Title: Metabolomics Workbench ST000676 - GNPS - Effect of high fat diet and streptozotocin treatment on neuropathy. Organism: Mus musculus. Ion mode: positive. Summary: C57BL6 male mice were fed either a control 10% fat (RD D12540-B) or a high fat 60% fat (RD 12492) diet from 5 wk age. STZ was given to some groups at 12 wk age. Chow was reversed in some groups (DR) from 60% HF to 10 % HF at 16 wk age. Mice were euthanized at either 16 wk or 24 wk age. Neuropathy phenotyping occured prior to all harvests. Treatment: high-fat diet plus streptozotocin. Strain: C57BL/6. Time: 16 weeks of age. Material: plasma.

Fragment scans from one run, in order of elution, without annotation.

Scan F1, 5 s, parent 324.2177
M/Z                       relative abundance [%]
===================================================
149.0208                  42
205.0801                  22
279.0921                  8
279.1530                  26
280.9065                  6
280.9645                  8
282.9732                  8
289.1589                  6
307.2303                  7
324.2134                  100

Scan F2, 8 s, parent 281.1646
M/Z                       relative abundance [%]
===================================================
122.0309                  3
123.0319                  4
149.0219                  58
150.0254                  93
151.0274                  100
158.9967                  3
205.0853                  4
206.0884                  9
207.0907                  21
281.1637                  31

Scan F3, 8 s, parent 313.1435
M/Z                       relative abundance [%]
===================================================
59.0622                   3
91.0545                   76
128.9518                  3
149.0227                  100
205.0840                  26
239.0661                  5
257.2512                  3
271.9407                  4
295.1922                  3
313.1438                  54

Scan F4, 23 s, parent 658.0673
M/Z                       relative abundance [%]
===================================================
112.8958                  66
246.9517                  45
260.9249                  74
268.9968                  80
284.9710                  51
434.1906                  56
493.9656                  85
494.2489                  72
598.2043                  100
658.0630                  45

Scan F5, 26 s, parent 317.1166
M/Z                       relative abundance [%]
===================================================
136.9402                  32
166.9494                  1
218.9437                  17
234.9181                  6
256.9846                  2
300.1536                  1
317.1160                  100

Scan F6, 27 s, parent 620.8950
M/Z                       relative abundance [%]
===================================================
276.9037                  43
292.8748                  28
359.0517                  25
425.1308                  37
440.9126                  34
456.8871                  50
522.9208                  39
538.8851                  37
539.0289                  39
620.8865                  100

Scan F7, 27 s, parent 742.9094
M/Z                       relative abundance [%]
===================================================
308.9339                  17
316.9160                  21
425.1421                  100
457.0829                  34
682.8928                  30
682.9539                  29
683.0718                  19
683.1452                  29
683.2233                  15
742.9119                  57

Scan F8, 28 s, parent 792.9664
M/Z                       relative abundance [%]
===================================================
407.1113                  7
407.2137                  7
425.1367                  100
567.0388                  6
567.2097                  6
732.9157                  5
732.9365                  6
732.9813                  7
733.0274                  8
733.0964                  16

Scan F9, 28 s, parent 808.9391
M/Z                       relative abundance [%]
===================================================
423.1789                  23
425.1345                  100
426.1412                  40
583.2338                  46
689.1190                  25
748.9109                  30
748.9433                  40
749.0275                  38
749.0841                  43
749.1558                  23

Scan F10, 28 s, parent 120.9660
M/Z                       relative abundance [%]
===================================================
61.0670                   20
65.0419                   22
77.0362                   4
78.0442                   1
79.0756                   5
79.9895                   20
93.0315                   11
93.0709                   12
120.9652                  100

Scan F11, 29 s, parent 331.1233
M/Z                       relative abundance [%]
===================================================
104.9927                  86
271.1028                  100
331.1244                  66

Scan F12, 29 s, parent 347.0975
M/Z                       relative abundance [%]
===================================================
120.9665                  100
287.0774                  85
347.0993                  61
